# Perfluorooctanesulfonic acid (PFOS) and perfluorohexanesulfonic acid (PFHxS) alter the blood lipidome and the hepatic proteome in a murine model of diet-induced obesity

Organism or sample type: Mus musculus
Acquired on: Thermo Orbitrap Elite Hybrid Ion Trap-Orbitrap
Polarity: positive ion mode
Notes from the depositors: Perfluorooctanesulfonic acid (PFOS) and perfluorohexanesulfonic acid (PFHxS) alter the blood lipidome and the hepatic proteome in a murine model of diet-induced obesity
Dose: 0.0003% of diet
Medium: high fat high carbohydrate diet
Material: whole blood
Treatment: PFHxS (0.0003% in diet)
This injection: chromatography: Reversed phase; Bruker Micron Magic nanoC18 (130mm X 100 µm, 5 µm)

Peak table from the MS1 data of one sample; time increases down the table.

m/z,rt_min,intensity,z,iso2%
1111.288,4.13,1.6e4,1,91
1185.307,4.13,1.2e4,1,-
815.214,4.13,1.1e4,1,62
963.251,4.13,7.6e3,1,81
889.233,4.13,7.1e3,1,65
1260.327,4.13,4.6e3,1,74
669.156,4.13,1.7e3,-,-
629.194,4.13,1.1e3,1,-
449.096,4.13,9.0e2,-,-
1021.239,4.13,8.2e2,1,60
687.183,4.13,7.8e2,-,-
914.194,4.13,6.6e2,-,-
834.220,4.21,1.3e4,1,49
924.270,4.21,6.1e3,1,64
908.238,4.21,5.3e3,1,-
1259.326,4.21,2.9e3,-,-
742.195,4.21,2.6e3,-,-
911.237,4.21,2.3e3,1,-
760.201,4.21,2.1e3,1,53
584.127,4.21,2.1e3,-,-
982.257,4.21,1.9e3,-,-
799.183,4.21,1.7e3,1,43
839.175,4.21,1.6e3,-,-
778.230,4.21,1.5e3,1,27
980.278,4.21,1.3e3,1,-
906.259,4.21,1.3e3,-,-
928.267,4.21,1.2e3,1,-
448.099,4.21,1.2e3,-,-
774.253,4.21,1.2e3,1,-
1336.345,4.21,1.1e3,1,-
1334.346,4.21,1.1e3,-,-
548.617,4.21,1.0e3,2,-
1171.255,4.21,1.0e3,-,-
523.115,4.21,1.0e3,-,-
725.164,4.21,9.9e2,1,41
1080.262,4.21,9.4e2,1,-
1058.276,4.21,9.2e2,1,-
1130.294,4.21,8.8e2,-,-
803.159,4.21,8.0e2,-,-
1087.323,4.21,7.8e2,-,-
